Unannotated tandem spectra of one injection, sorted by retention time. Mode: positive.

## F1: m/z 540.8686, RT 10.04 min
129.989 138
134.022 149
135.002 184
169.048 134
173.074 141
174.959 149
200.952 999
201.960 175
226.953 188
253.881 134

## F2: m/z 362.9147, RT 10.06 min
90.978 274
158.965 999
226.950 296
230.057 198
232.057 230
268.312 280
327.237 187
346.233 340
361.143 307
361.243 302

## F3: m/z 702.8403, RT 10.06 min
107.967 75
158.964 203
226.953 999
227.207 75
294.937 128
362.929 230
363.094 80
430.909 134
616.581 72
630.800 73

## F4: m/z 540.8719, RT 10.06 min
135.008 188
136.006 164
176.971 139
200.954 999
226.956 136
243.941 149
305.958 134
333.902 121
387.342 129
435.239 144

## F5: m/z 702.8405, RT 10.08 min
129.989 72
158.966 80
226.954 999
294.941 255
362.932 367
363.928 72
393.299 86
430.916 147
481.911 85
571.126 71

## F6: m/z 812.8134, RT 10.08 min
150.127 199
158.965 181
217.113 184
226.952 999
362.923 193
404.916 226
472.901 196
540.891 476
608.876 306
732.255 199

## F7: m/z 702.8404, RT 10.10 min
158.964 318
226.952 999
227.961 134
229.954 84
297.927 110
362.923 210
363.930 127
429.115 87
430.923 129
654.093 91

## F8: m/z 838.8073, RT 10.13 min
158.965 212
226.953 999
227.962 113
295.937 113
336.967 117
362.926 670
430.915 880
432.916 111
498.903 162
549.383 113

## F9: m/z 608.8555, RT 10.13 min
135.005 166
158.962 314
200.953 999
226.959 153
271.989 96
330.883 106
336.923 226
449.296 113
571.288 108
606.410 192

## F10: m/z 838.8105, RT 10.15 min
200.951 168
216.923 257
226.953 532
294.941 171
362.926 999
430.914 690
498.913 148
499.913 166
566.898 243
634.896 162

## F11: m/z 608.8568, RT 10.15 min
200.953 999
218.927 234
226.951 300
249.166 137
250.147 137
265.976 160
270.980 238
336.925 387
404.944 147
430.928 137

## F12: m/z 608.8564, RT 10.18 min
200.952 999
226.949 117
235.208 121
243.940 157
265.970 159
328.180 119
336.928 305
364.934 127
404.923 134
543.326 132

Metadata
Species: Porites compressa
Acquired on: maXis
Study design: Coral samples collected for a workshop demonstration of mass spectrometry data analysis. Bleached Porites compressa samples were analysed, with no defined experimental comparison.
Run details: health: bleached; material: coral; method: maXis
Title: Coral Workshop Data Hawaii Institute of Marine Biology
